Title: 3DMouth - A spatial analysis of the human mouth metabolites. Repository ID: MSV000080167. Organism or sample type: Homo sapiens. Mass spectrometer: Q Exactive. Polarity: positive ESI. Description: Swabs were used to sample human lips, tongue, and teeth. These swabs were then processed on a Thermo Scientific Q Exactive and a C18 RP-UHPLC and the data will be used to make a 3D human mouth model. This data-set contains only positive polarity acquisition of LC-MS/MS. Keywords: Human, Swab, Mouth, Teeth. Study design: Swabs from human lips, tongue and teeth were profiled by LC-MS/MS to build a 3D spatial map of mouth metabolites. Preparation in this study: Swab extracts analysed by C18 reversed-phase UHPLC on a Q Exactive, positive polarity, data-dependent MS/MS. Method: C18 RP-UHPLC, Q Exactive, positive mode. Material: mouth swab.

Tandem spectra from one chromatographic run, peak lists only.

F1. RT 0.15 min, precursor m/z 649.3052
strong (>30%): 155.072 217.107
medium (5-30%): 111.046 156.076 173.081 649.306
weak (<5%): 83.050 199.099 433.215 605.287

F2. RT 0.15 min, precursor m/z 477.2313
strong (>30%): 155.070 173.083
medium (5-30%): 103.077 111.046 156.075 217.107 261.137 389.187
weak (<5%): 101.061 433.214

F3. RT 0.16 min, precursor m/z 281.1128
strong (>30%): 89.060 107.072 193.097 219.076 231.899 236.882 237.087 259.894
medium (5-30%): 208.883 241.884

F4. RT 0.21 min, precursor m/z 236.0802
strong (>30%): 213.922
medium (5-30%): 155.072 163.030 169.933 183.912 201.926 203.942 214.926 219.933 231.933

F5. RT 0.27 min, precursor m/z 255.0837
strong (>30%): 213.923 255.083
medium (5-30%): 84.961 140.069 195.140 200.921 218.933 231.936 232.930 250.939

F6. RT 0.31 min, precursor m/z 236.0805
strong (>30%): 84.960 207.136
medium (5-30%): 154.944 155.073 172.952 173.083 193.100 208.143 213.944 214.943

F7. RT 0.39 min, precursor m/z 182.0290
strong (>30%): 113.964 159.013
medium (5-30%): 116.966 130.982 131.974 136.076 144.997 156.997 159.969 160.014

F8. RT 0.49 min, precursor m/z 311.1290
strong (>30%): 205.040 311.129
medium (5-30%): 207.038
weak (<5%): 87.045 103.077 136.077 187.032 206.028 206.047 274.940

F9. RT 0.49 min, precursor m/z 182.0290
strong (>30%): 113.964 131.974 159.013
medium (5-30%): 90.948 116.966 130.982 141.958 144.997 159.969 160.013

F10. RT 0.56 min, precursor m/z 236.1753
strong (>30%): 88.076 207.137 213.922 236.175
medium (5-30%): 149.071 155.070 169.935 201.923 203.938 208.140

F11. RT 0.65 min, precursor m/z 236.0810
strong (>30%): 213.922
medium (5-30%): 88.076 149.071 155.072 169.933 183.912 201.923 203.939 231.933 236.080

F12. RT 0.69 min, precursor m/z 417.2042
strong (>30%): 155.072 173.081 192.077 209.107 217.111
medium (5-30%): 111.045 129.056 153.969 193.082 210.109

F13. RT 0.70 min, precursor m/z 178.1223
strong (>30%): 119.051 172.955 174.988 178.126
medium (5-30%): 91.056 128.989 154.944 155.977 161.073 163.053

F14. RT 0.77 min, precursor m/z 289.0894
strong (>30%): 158.120 187.060 237.911 256.942 267.887
medium (5-30%): 105.127 141.118 226.226 265.902 266.184

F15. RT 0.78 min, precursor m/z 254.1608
strong (>30%): 192.077 209.103
medium (5-30%): 149.071 193.083 210.106 213.923
weak (<5%): 89.060 175.051 193.100 195.141

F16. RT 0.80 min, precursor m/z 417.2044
strong (>30%): 192.077 209.103
medium (5-30%): 129.056 155.072 173.081 193.081 217.110 289.045
weak (<5%): 111.045 210.109

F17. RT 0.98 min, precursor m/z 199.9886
strong (>30%): 128.952 135.945 146.963 153.956 158.963 176.983 194.943
medium (5-30%): 100.077 114.972 125.003

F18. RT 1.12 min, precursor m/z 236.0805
strong (>30%): 213.922
medium (5-30%): 88.076 149.073 155.070 169.933 183.915 201.922 203.941 231.937 236.084

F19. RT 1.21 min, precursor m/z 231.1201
strong (>30%): 231.124
medium (5-30%): 208.959
weak (<5%): 84.961 171.068 174.130 176.940 192.913 209.961 210.925 214.062

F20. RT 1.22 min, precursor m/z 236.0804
strong (>30%): 213.922
medium (5-30%): 155.072 163.028 169.935 183.915 201.923 203.938 214.086 231.934 236.080

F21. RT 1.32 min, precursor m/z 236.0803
strong (>30%): 213.922
medium (5-30%): 155.070 163.030 169.933 183.912 201.923 203.938 219.933 231.933 236.080

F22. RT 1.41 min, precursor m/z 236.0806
strong (>30%): 213.922
medium (5-30%): 155.070 163.030 169.933 183.912 201.923 203.938 219.934 231.933 236.085

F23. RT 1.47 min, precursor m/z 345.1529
strong (>30%): 345.153
medium (5-30%): 155.072
weak (<5%): 105.021 191.117 252.201 275.834

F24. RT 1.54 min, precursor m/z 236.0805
strong (>30%): 213.923
medium (5-30%): 155.070 163.028 169.935 183.912 201.922 203.938 219.934 231.933 236.084

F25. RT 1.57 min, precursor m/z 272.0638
strong (>30%): 123.092 272.064
medium (5-30%): 84.961 108.070 124.097 156.177 192.913 210.924
weak (<5%): 149.073 266.915

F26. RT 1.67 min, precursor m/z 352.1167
strong (>30%): 352.117
weak (<5%): 114.031 123.093 139.852 178.101 179.036 261.306

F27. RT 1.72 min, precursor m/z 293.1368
strong (>30%): 293.137
medium (5-30%): 125.108 136.077 141.103 253.883
weak (<5%): 87.045 101.061 143.096 174.216

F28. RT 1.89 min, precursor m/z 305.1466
strong (>30%): 84.961 145.076 155.072 189.066 208.060 253.885 264.008
medium (5-30%): 139.075 172.906 173.082

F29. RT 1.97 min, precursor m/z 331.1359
strong (>30%): 331.136

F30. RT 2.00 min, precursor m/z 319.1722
strong (>30%): 319.172

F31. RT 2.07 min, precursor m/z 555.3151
strong (>30%): 289.152
medium (5-30%): 145.073 189.066 290.155
weak (<5%): 146.078 289.108 289.122 291.163

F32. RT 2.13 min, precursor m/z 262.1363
strong (>30%): 155.070 156.074
medium (5-30%): 83.050 111.046 127.076 129.055 157.077 173.081 174.087 262.136

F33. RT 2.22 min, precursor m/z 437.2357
strong (>30%): 437.235
weak (<5%): 436.219

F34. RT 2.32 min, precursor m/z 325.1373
strong (>30%): 100.076
medium (5-30%): 101.060 103.076 192.077 193.100 210.087 250.118 325.136
weak (<5%): 101.079 149.073

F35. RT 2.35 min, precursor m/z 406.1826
strong (>30%): 163.030 251.080 273.064 319.116 361.117 406.184
medium (5-30%): 155.071 317.096 320.125 389.180

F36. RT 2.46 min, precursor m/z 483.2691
strong (>30%): 167.081
medium (5-30%): 83.086 149.071 168.085 249.159
weak (<5%): 84.089 121.076 123.092 193.097 250.163

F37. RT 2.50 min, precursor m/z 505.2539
strong (>30%): 239.089
medium (5-30%): 240.092 289.152 309.041
weak (<5%): 89.061 145.073 182.191 189.066 290.155 291.030

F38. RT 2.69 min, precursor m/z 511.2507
strong (>30%): 511.251
weak (<5%): 510.269

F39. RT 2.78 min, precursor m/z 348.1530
strong (>30%): 232.069 348.153
medium (5-30%): 175.045 188.079 233.073
weak (<5%): 157.084 176.046 189.083 214.059 331.126

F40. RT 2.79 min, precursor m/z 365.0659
strong (>30%): 163.028 181.038 191.023 365.065
medium (5-30%): 84.960 119.002 137.012 145.017 192.026 209.033

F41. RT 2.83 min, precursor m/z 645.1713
strong (>30%): 163.028 191.023 365.065
medium (5-30%): 119.002 145.017 181.038 192.026 209.033 366.068 383.076

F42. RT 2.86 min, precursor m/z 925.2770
strong (>30%): 191.023 365.065
medium (5-30%): 163.028 181.041 209.037 366.069 383.076
weak (<5%): 119.003 365.001 384.087

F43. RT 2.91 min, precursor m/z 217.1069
strong (>30%): 111.044 155.070 173.081 217.107
medium (5-30%): 83.050 89.060 101.060 129.055 156.073 199.096

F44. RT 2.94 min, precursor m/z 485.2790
strong (>30%): 103.076
medium (5-30%): 89.060 95.017 121.033 147.047 147.102 191.076
weak (<5%): 87.045 101.061 123.093

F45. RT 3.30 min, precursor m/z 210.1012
strong (>30%): 189.078 210.101
medium (5-30%): 112.112 130.123 149.071 160.057 175.050 193.061 207.054
weak (<5%): 103.076

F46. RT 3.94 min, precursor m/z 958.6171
strong (>30%): 103.076 147.104
medium (5-30%): 89.060 104.080 117.093 133.086
weak (<5%): 87.045 131.108 148.106 177.114

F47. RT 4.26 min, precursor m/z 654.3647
strong (>30%): 155.070 173.081
medium (5-30%): 89.060 111.044 133.086 156.073 217.107 261.133 389.180 654.368

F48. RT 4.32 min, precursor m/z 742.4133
strong (>30%): 155.070 173.081
medium (5-30%): 89.060 111.044 133.086 156.074 217.107 261.133 389.180 742.422

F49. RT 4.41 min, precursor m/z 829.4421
strong (>30%): 89.060 155.070 173.081
medium (5-30%): 111.044 133.086 137.060 217.107 261.133 389.180 433.207

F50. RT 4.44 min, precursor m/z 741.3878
strong (>30%): 155.070 173.081
medium (5-30%): 89.060 103.076 111.046 133.086 156.074 217.107 261.133 389.182

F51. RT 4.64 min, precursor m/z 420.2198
strong (>30%): 111.044 155.070 156.074 157.075 173.081 174.084 175.086 217.107 218.110 219.112

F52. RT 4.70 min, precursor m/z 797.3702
strong (>30%): 155.070 173.081 259.107
medium (5-30%): 111.044 156.073 193.097 217.107 231.112 303.134 797.369

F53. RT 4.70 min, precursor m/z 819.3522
strong (>30%): 819.351
medium (5-30%): 155.070 173.081
weak (<5%): 111.046 217.107 219.080 261.137 389.188 433.211 775.370

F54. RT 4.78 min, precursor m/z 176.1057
strong (>30%): 82.053 134.071 135.079 149.023 176.106
medium (5-30%): 94.053 95.061 108.069 120.056 161.082

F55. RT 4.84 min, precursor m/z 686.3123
strong (>30%): 155.070 173.081 217.107 219.076
medium (5-30%): 111.044 261.133 281.113 389.180 433.207 669.286

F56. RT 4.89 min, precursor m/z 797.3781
strong (>30%): 155.070 259.107
medium (5-30%): 111.044 173.081 193.097 217.107 231.112 260.111 303.133 797.369

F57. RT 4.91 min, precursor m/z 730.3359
strong (>30%): 155.070 217.107 649.306
medium (5-30%): 83.061 111.044 173.081 605.280 650.309
weak (<5%): 83.050 156.073

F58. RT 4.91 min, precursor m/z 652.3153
strong (>30%): 155.070 156.073
medium (5-30%): 111.044 157.075 173.081 174.084 217.107 218.110 219.112 652.314

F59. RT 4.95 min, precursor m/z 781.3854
strong (>30%): 155.070 173.081
medium (5-30%): 83.050 89.060 111.044 156.074 217.107 261.133 389.180 433.207

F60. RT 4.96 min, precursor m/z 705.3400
strong (>30%): 155.070 217.107 649.306
medium (5-30%): 84.045 111.044 156.074 173.081 389.180 605.280 650.310

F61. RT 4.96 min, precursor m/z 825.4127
strong (>30%): 155.070 173.081
medium (5-30%): 83.050 89.060 111.044 129.055 156.073 217.107 261.133 389.180

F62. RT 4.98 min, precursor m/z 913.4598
strong (>30%): 155.070 173.081
medium (5-30%): 83.050 89.060 111.044 133.086 156.073 217.107 261.133 433.207

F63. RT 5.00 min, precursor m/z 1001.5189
strong (>30%): 155.070 173.081
medium (5-30%): 89.060 111.044 133.086 156.073 217.107 261.133 389.180 433.207

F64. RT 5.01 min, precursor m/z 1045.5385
strong (>30%): 155.070 173.081
medium (5-30%): 89.060 111.044 133.086 137.062 156.076 217.107 261.133 433.206

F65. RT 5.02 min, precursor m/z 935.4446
strong (>30%): 935.445
weak (<5%): 155.070 173.083 251.084 273.069 361.124 719.359

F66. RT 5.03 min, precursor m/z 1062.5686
strong (>30%): 155.070 173.081
medium (5-30%): 89.060 111.044 133.086 137.060 156.073 217.107 261.133 433.207

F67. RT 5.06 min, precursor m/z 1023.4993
strong (>30%): 1023.496
weak (<5%): 91.924 155.072 381.760

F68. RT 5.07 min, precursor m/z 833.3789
strong (>30%): 111.044 155.070 173.081 217.107 833.377
medium (5-30%): 129.055 156.073 229.107 389.180 433.207

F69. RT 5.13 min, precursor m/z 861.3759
strong (>30%): 149.071 155.070 193.097 217.107 219.076 365.170
medium (5-30%): 111.044 173.081 259.107 433.207

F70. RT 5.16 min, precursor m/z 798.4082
strong (>30%): 155.070 173.081 217.107
medium (5-30%): 111.046 156.074 261.133 433.207 649.306 693.332 694.336

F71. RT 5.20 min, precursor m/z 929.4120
strong (>30%): 155.070 217.107 219.076
medium (5-30%): 111.044 156.073 173.081 261.133 389.180 433.207 649.306

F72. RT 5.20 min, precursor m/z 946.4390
strong (>30%): 155.070 173.081 217.107 219.076
medium (5-30%): 111.044 156.074 261.133 433.206 649.305 929.411

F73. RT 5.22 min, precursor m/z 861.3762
strong (>30%): 149.071 155.070 173.081 217.107 219.076 259.107
medium (5-30%): 111.044 193.097 365.170 433.206

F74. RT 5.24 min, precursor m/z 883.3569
strong (>30%): 883.357
medium (5-30%): 155.070 173.081 217.107 219.076
weak (<5%): 111.044 389.180 433.207 709.312 735.292

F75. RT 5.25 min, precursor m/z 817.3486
strong (>30%): 149.071 155.072 173.081 193.097 217.107 219.076
medium (5-30%): 111.044 259.108 365.171 389.181

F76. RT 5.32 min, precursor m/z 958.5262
strong (>30%): 155.070 173.081 217.107 633.311
medium (5-30%): 89.060 111.044 123.081 129.055 149.071 271.144

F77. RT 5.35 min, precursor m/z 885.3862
strong (>30%): 155.070 173.081 217.107 219.076
medium (5-30%): 111.044 156.073 261.133 389.180 433.207 435.175

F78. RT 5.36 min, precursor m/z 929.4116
strong (>30%): 155.070 217.107 219.076
medium (5-30%): 111.044 156.073 173.081 261.133 281.113 325.139 433.206

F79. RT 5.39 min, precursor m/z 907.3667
strong (>30%): 907.367
weak (<5%): 155.070 217.110 473.198 499.224 647.261 689.314 715.328 863.379 864.385

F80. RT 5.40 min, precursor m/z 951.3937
strong (>30%): 951.393
weak (<5%): 155.070 759.346 777.351 907.403 908.403

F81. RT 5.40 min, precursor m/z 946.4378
strong (>30%): 155.070 173.081 217.107 219.076
medium (5-30%): 111.044 156.073 261.133 281.113 433.206 649.306

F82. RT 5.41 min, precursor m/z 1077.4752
strong (>30%): 155.070 217.107 219.076 259.107
medium (5-30%): 111.044 149.071 173.081 193.097 365.170 433.206

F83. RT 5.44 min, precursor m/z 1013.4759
strong (>30%): 155.070 259.107
medium (5-30%): 111.044 149.071 173.081 193.097 217.107 231.113 303.134 433.206

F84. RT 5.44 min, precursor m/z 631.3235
strong (>30%): 155.070 173.081 217.107
medium (5-30%): 83.050 89.061 111.044 129.055 156.076 174.084 208.102

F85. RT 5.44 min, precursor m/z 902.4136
strong (>30%): 155.070 173.081 217.107
medium (5-30%): 111.046 156.074 219.076 261.138 389.181 433.208 885.382

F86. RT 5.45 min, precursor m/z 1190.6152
strong (>30%): 155.070 173.081
medium (5-30%): 83.050 89.060 111.044 156.073 217.107 261.133 389.180 433.207

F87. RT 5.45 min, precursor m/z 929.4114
strong (>30%): 155.070 217.107 219.076
medium (5-30%): 111.044 156.076 173.081 261.133 389.180 433.207 649.306

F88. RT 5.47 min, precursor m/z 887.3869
strong (>30%): 887.388
weak (<5%): 155.071

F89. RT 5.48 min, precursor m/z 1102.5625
strong (>30%): 155.070 173.081
medium (5-30%): 83.050 89.060 111.044 156.073 217.107 261.133 389.180 433.207

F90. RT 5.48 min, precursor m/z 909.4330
strong (>30%): 155.070
medium (5-30%): 83.050 111.044 156.073 173.081 217.107 261.133 389.180 433.207 865.405

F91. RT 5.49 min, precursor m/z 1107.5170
strong (>30%): 1107.518
weak (<5%): 155.072

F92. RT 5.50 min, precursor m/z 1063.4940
strong (>30%): 1063.492
weak (<5%): 155.072

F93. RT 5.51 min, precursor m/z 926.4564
strong (>30%): 155.070
medium (5-30%): 111.044 156.073 173.081 217.107 389.180 433.206 865.405 866.409 909.431

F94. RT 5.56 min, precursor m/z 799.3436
strong (>30%): 799.335
medium (5-30%): 103.076 111.044 155.070 173.083 217.107 219.076
weak (<5%): 89.061 149.073 433.215

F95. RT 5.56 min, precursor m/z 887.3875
strong (>30%): 887.388
weak (<5%): 155.072

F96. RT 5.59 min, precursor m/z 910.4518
strong (>30%): 155.070
medium (5-30%): 83.050 111.046 156.074 173.081 217.107 389.181 433.207 865.403 910.452

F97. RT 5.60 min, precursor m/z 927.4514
strong (>30%): 155.070 173.081 217.107
medium (5-30%): 111.044 156.074 219.077 261.133 389.181 433.207 649.306

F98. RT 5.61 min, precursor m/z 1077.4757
strong (>30%): 155.070 217.107 219.076 259.107
medium (5-30%): 111.044 149.071 173.081 193.097 365.170 433.207

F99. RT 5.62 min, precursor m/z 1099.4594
strong (>30%): 155.070 1099.457
medium (5-30%): 111.044 173.081 217.107 219.076
weak (<5%): 261.137 389.181 433.206 951.413

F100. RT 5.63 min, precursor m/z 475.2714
strong (>30%): 123.082 123.093
medium (5-30%): 124.097 149.071 155.070 173.081 271.144 297.123
weak (<5%): 108.068 217.107

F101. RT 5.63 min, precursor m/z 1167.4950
strong (>30%): 1167.493
medium (5-30%): 155.072
weak (<5%): 151.036 173.082 219.079 261.071 473.203 749.304 759.354 1124.515

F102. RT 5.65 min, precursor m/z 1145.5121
strong (>30%): 155.070 217.107 219.076
medium (5-30%): 111.044 156.073 173.081 261.133 389.180 433.206 649.307

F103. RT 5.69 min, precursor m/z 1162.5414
strong (>30%): 155.070 217.107 219.076
medium (5-30%): 111.046 156.074 173.081 261.133 389.180 433.207 649.305

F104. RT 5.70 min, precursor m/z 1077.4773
strong (>30%): 149.071 155.070 217.107 219.076 259.107
medium (5-30%): 111.046 173.081 193.097 365.170 433.207

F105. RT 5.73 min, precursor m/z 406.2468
strong (>30%): 129.091 155.070 345.190
medium (5-30%): 85.065 111.044 156.073 173.081 217.107 346.194 389.180

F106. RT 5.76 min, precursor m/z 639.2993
strong (>30%): 639.298
medium (5-30%): 111.044 155.070 173.081 217.107
weak (<5%): 89.061 103.076 129.055 208.101 219.076

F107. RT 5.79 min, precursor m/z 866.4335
strong (>30%): 155.070 173.081 217.107
medium (5-30%): 111.044 129.055 156.073 389.180 433.207 849.410 850.414

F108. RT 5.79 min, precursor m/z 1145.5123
strong (>30%): 155.070 217.107 219.076
medium (5-30%): 83.050 111.044 156.073 173.081 261.133 325.139 433.207

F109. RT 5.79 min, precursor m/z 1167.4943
strong (>30%): 1167.494
weak (<5%): 155.070 156.075 173.083 217.110 292.007 593.247 1123.498

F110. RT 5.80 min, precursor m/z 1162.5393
strong (>30%): 155.070 217.107 219.076
medium (5-30%): 111.044 156.073 173.081 261.133 389.180 433.206 649.306

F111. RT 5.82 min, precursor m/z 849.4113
strong (>30%): 155.070 173.081 217.107
medium (5-30%): 83.050 111.044 129.055 156.073 389.180 433.207 849.411

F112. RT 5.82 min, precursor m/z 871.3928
strong (>30%): 871.393
weak (<5%): 155.070

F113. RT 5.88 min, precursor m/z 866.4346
strong (>30%): 155.070 173.081
medium (5-30%): 111.044 129.055 156.074 217.107 389.180 433.207 849.411 850.413

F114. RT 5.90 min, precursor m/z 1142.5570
strong (>30%): 155.070
medium (5-30%): 83.050 111.044 156.074 173.081 217.107 389.180 433.206
weak (<5%): 129.055 261.133

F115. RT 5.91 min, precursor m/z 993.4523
strong (>30%): 155.070 173.081
medium (5-30%): 83.050 111.044 129.055 156.073 217.107 389.180
weak (<5%): 127.075 433.206

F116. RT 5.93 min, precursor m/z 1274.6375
strong (>30%): 155.070 173.081
medium (5-30%): 83.050 89.060 111.044 156.076 217.107 261.134 389.181 433.206

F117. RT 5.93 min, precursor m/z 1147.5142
strong (>30%): 1147.513
medium (5-30%): 155.070 173.081 217.111
weak (<5%): 111.046 156.076 219.080 220.082 235.106 433.211

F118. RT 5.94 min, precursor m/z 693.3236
strong (>30%): 155.070
medium (5-30%): 83.050 103.076 111.044 156.073 173.081 217.107 261.133 693.333
weak (<5%): 129.055
